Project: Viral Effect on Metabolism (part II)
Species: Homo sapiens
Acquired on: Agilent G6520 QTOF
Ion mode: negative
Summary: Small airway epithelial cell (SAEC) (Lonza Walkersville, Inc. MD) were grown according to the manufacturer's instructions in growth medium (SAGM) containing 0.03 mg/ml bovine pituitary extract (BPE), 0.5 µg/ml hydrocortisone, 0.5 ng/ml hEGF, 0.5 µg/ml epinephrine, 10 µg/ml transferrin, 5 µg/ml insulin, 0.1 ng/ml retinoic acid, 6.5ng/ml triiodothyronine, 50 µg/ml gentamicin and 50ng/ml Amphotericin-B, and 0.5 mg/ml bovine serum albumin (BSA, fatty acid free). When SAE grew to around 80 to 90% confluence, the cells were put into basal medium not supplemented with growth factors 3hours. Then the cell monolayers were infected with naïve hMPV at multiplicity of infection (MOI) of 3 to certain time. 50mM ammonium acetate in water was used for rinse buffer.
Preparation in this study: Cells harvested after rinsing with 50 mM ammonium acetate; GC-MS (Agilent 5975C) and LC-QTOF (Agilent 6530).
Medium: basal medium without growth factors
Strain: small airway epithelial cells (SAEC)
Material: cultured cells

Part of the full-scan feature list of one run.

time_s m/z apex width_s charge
168 344.985 1.5e3 19 -
168 244.982 9.1e2 8 -
169 255.026 1.4e3 26 -
169 265.027 1.3e3 75 -
169 137.027 9.2e2 11 -
170 194.982 1.1e3 9 -
170 286.049 9.5e2 14 -
170 285.263 8.6e2 13 -
171 265.031 1.1e3 17 -
172 271.019 9.7e2 8 -
173 365.106 8.8e2 13 -
173 119.977 8.4e2 23 -
174 339.199 1.1e3 17 -
175 262.072 1.2e3 50 -
175 249.973 8.8e2 15 -
175 287.099 8.7e2 12 -
175 233.149 7.7e2 15 -
176 344.980 1.6e3 18 -
176 194.057 1.3e3 42 -
177 188.941 9.9e2 11 -
178 210.921 1.3e3 31 -
178 202.054 9.8e2 29 -
179 437.256 1.3e3 8 -
179 116.999 1.0e3 19 -
179 250.034 9.0e2 15 -
180 653.298 1.2e3 8 -
180 351.223 1.0e3 13 -
181 194.985 1.4e3 44 -
181 183.008 1.1e3 8 -
181 132.996 9.9e2 31 -
182 289.070 1.2e3 29 -
182 465.301 9.6e2 6 -
182 257.239 8.1e2 12 -
183 165.023 8.8e2 9 -
183 217.002 8.2e2 12 -
184 381.231 1.0e3 10 -
184 127.001 7.7e2 34 -
185 291.101 1.1e3 33 -
185 244.984 1.1e3 25 -
185 347.011 1.0e3 74 -
185 307.194 1.0e3 11 -
186 313.041 8.9e2 8 -
187 210.918 1.1e3 4 -
187 530.965 1.0e3 24 -
187 327.015 8.3e2 58 -
188 464.266 1.5e3 13 -
188 234.045 9.0e2 8 -
188 294.984 8.7e2 17 -
189 257.046 1.0e3 43 -
189 272.071 1.0e3 17 -
190 135.971 1.6e3 100 -
190 353.200 1.5e3 11 -
190 307.010 9.5e2 12 -
190 132.999 9.2e2 5 -
190 286.048 8.8e2 7 -
190 271.014 7.6e2 9 -
191 309.177 1.6e3 10 -
192 349.205 1.2e3 12 -
192 391.013 1.1e3 14 -
192 233.152 8.5e2 13 -
192 395.388 8.2e2 11 -
193 210.920 1.3e3 20 -
193 205.162 9.0e2 10 -
194 279.162 1.1e3 8 -
194 447.269 9.0e2 17 -
194 285.264 8.8e2 20 -
195 653.300 1.5e3 11 1
195 261.057 1.5e3 28 -
195 210.071 1.0e3 24 -
196 132.996 1.1e3 9 -
196 307.015 9.8e2 34 -
196 475.222 9.3e2 15 -
197 117.001 9.2e2 7 -
197 250.036 7.8e2 8 -
197 381.374 7.7e2 14 -
198 212.076 1.0e3 12 -
198 220.066 1.0e3 61 -
199 480.969 1.3e3 40 -
199 156.952 9.2e2 21 -
199 341.025 8.2e2 15 -
200 367.357 1.4e3 15 -
200 419.240 8.6e2 35 -
201 344.984 1.4e3 119 -
201 293.179 7.7e2 12 -
202 254.140 8.8e2 28 -
203 432.273 1.1e3 18 -
203 208.937 8.9e2 13 -
204 257.044 1.0e3 11 -
204 210.074 9.2e2 8 -
204 345.089 8.2e2 53 -
205 386.817 1.1e3 154 -
205 289.072 9.5e2 43 -
205 377.088 8.5e2 16 -
206 433.291 1.2e3 50 -
207 339.326 1.7e3 11 -
207 443.136 1.5e3 52 -
207 186.975 1.1e3 130 -
208 881.022 1.2e3 114 -
208 291.097 8.7e2 7 -
209 275.103 1.2e3 14 -
209 234.050 1.0e3 35 -
210 202.053 1.3e3 42 -
210 269.045 1.1e3 10 -
210 156.948 1.0e3 25 -
210 271.013 7.7e2 10 -
211 269.247 1.3e3 48 -
211 245.183 8.9e2 24 -
212 132.996 1.2e3 204 -
212 210.070 1.1e3 31 -
213 194.939 1.7e3 21 -
214 114.927 9.7e2 10 -
214 430.125 9.0e2 34 -
215 272.066 1.7e3 44 -
215 113.023 7.8e2 39 -
216 294.987 9.2e2 14 -
216 334.146 8.7e2 30 -
217 138.020 8.7e2 55 -
218 263.099 7.9e2 22 -
219 185.153 1.2e3 13 -
219 318.148 7.9e2 68 -
220 530.965 1.2e3 393 -
221 194.057 1.1e3 79 -
221 334.142 1.0e3 67 -
221 352.854 9.3e2 24 -
222 262.075 9.6e2 19 -
222 149.045 8.9e2 20 -
222 245.184 8.0e2 23 -
222 414.252 7.5e2 87 -
223 255.029 1.4e3 6 -
223 345.091 8.2e2 11 -
224 263.040 1.7e3 11 -
224 297.278 1.1e3 8 -
224 257.044 1.0e3 18 -
224 249.972 9.4e2 9 -
225 365.108 9.9e2 61 -
225 291.102 9.5e2 5 -
225 447.273 8.7e2 26 -
226 173.031 8.8e2 13 -
226 509.345 8.0e2 7 -
227 352.858 1.0e3 29 -
227 191.056 1.0e3 38 -
227 156.952 8.5e2 6 -
228 580.963 9.6e2 83 -
229 244.984 1.1e3 64 -
229 419.240 8.3e2 24 -
229 495.335 7.9e2 6 -
229 289.120 7.8e2 24 -
229 271.015 7.7e2 10 -
230 255.026 1.6e3 45 -
232 255.029 1.5e3 6 -
232 171.103 1.4e3 14 -
232 307.011 1.0e3 27 -
233 187.100 1.1e3 8 -
233 291.101 9.3e2 11 -
233 327.019 7.9e2 11 -
236 341.026 1.2e3 93 -
236 210.919 1.0e3 12 -
236 287.100 9.8e2 36 -
236 156.949 9.2e2 11 -
237 279.232 9.5e2 23 -
237 286.045 8.5e2 20 -
238 254.140 8.8e2 32 -
239 327.013 1.1e3 15 -
239 235.046 7.7e2 5 -
240 351.094 1.0e3 65 -
240 267.232 8.6e2 22 -
240 195.045 7.8e2 13 -
241 198.067 1.7e3 14 -
241 294.983 8.8e2 19 -
242 311.168 1.4e3 36 -
242 307.018 9.9e2 9 -
243 125.008 1.1e3 63 -
244 234.048 1.5e3 43 -
244 433.291 1.2e3 23 -
245 258.921 1.1e3 37 -
246 274.053 1.7e3 50 -
246 210.924 1.1e3 7 -
247 377.086 1.3e3 44 -
247 265.027 1.1e3 19 -
247 416.262 7.6e2 11 -
248 365.108 8.9e2 41 -
249 297.242 1.4e3 19 -
249 215.036 1.4e3 101 -
249 339.200 9.7e2 24 -
250 248.051 1.7e3 13 -
250 255.029 1.5e3 20 -
250 235.000 1.0e3 67 -
250 192.905 9.2e2 19 -
250 297.151 7.8e2 12 -
251 433.293 1.2e3 28 -
251 132.998 7.9e2 7 -
252 267.232 7.6e2 25 -
253 327.016 1.1e3 14 -
253 250.145 7.8e2 8 -
254 257.046 1.3e3 32 -
254 352.855 9.1e2 53 -
255 318.150 7.5e2 6 -
256 249.974 1.0e3 14 -
256 447.271 8.6e2 9 -
257 235.002 9.0e2 14 -
